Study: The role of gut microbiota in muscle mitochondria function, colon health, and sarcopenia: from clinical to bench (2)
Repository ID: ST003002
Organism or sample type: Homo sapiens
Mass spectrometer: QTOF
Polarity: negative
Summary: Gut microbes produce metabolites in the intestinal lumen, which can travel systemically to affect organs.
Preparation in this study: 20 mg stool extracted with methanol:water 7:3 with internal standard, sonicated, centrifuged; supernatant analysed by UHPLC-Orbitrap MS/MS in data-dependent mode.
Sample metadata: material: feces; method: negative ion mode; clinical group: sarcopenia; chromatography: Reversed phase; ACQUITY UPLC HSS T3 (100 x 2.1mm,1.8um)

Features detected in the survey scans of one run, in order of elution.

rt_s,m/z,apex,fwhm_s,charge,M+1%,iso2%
183,215.092,3.9e2,2,-,-,-
183,136.071,3.5e2,2,-,-,-
183,511.219,3.5e2,2,-,-,-
183,348.108,5.1e2,2,-,-,-
184,319.907,1.3e3,3,-,-,-
184,181.049,9.1e2,3,-,-,-
184,325.129,8.6e2,6,-,-,-
184,363.117,4.4e2,5,-,-,-
184,323.901,4.0e2,2,-,-,-
184,283.931,1.3e3,4,-,-,-
184,321.904,9.8e2,3,-,-,-
184,285.928,8.6e2,3,-,-,-
184,95.051,5.8e2,3,-,-,-
184,243.124,4.7e2,8,-,-,-
184,419.134,3.8e2,2,-,-,-
184,633.201,3.0e2,5,-,-,-
185,185.108,8.3e2,3,-,-,-
185,116.050,6.6e2,2,-,-,-
185,273.124,5.6e2,3,-,-,-
185,345.097,4.8e2,4,-,-,-
185,408.093,4.8e2,2,-,-,-
185,407.133,4.7e2,3,-,-,-
185,142.066,3.8e2,2,-,-,-
185,59.015,3.0e2,2,-,-,-
185,349.050,2.8e2,3,-,-,-
185,483.059,2.8e2,5,-,-,-
186,227.092,5.3e2,5,-,-,-
186,245.034,3.1e2,2,-,-,-
186,85.066,5.1e2,4,-,-,-
186,129.056,5.1e2,4,-,-,-
187,107.051,8.1e2,2,-,-,-
187,325.093,5.5e2,6,-,-,-
187,384.934,3.5e2,11,-,-,-
187,397.186,1.2e3,3,-,-,-
187,109.030,6.3e2,4,-,-,-
187,311.881,5.5e2,3,-,-,-
187,313.878,3.9e2,2,-,-,-
187,215.092,3.8e2,3,-,-,-
187,145.862,3.2e2,2,-,-,-
188,243.087,6.4e2,3,-,-,-
188,637.175,3.8e2,3,-,-,-
188,365.124,6.7e2,3,-,-,-
188,379.103,6.6e2,4,-,-,-
188,299.108,4.5e2,2,-,-,-
188,224.826,3.9e2,5,-,-,-
189,375.070,3.7e2,4,-,-,-
189,425.102,6.1e2,3,-,-,-
189,193.123,4.6e2,4,-,-,-
189,627.123,3.3e2,6,-,-,-
189,241.071,3.3e2,2,-,-,-
190,105.019,1.0e3,3,-,-,-
190,299.113,4.0e2,2,-,-,-
190,220.845,3.1e2,11,-,-,-
190,438.125,1.3e3,3,-,-,-
190,375.130,1.1e3,3,-,-,-
190,255.088,1.0e3,3,-,-,-
190,311.077,8.7e2,2,-,-,-
190,413.105,5.2e2,2,-,-,-
190,473.096,3.6e2,2,-,-,-
190,165.912,3.5e2,19,-,-,-
190,307.129,3.2e2,2,-,-,-
190,307.082,3.1e2,2,-,-,-
191,532.157,5.3e2,2,-,-,-
191,263.092,5.0e2,2,-,-,-
191,189.858,4.7e2,11,-,-,-
191,313.093,4.1e2,3,-,-,-
191,217.108,5.4e2,3,-,-,-
191,323.098,4.7e2,7,-,-,-
191,250.108,4.5e2,2,-,-,-
191,253.075,4.1e2,4,-,-,-
191,385.112,3.7e2,5,-,-,-
191,283.082,3.7e2,2,-,-,-
191,301.129,3.6e2,3,-,-,-
192,220.061,1.1e3,3,-,-,-
192,97.961,2.8e2,5,-,-,-
192,265.072,3.4e2,4,-,-,-
192,422.116,2.8e2,3,-,-,-
193,203.832,2.6e2,4,-,-,-
193,401.239,5.2e2,2,-,-,-
193,331.119,4.1e2,3,-,-,-
193,347.122,3.9e2,2,-,-,-
193,172.098,3.8e2,4,-,-,-
193,367.096,3.7e2,2,-,-,-
193,955.967,2.6e2,7,-,-,-
194,439.123,7.1e2,5,-,-,-
194,231.070,1.0e3,4,-,-,-
194,361.093,5.6e2,3,-,-,-
194,236.056,4.4e2,2,-,-,-
195,321.147,1.3e3,3,-,-,-
195,348.166,8.9e2,3,-,-,-
195,446.011,8.1e2,2,-,-,-
195,448.009,7.5e2,3,-,-,-
195,419.135,4.8e2,4,-,-,-
195,147.046,5.1e2,3,-,-,-
195,440.119,4.5e2,4,-,-,-
195,437.108,3.6e2,5,-,-,-
195,145.862,3.5e2,11,-,-,-
196,339.111,5.5e2,17,-,-,-
196,239.056,4.9e2,2,-,-,-
196,177.055,4.8e2,2,-,-,-
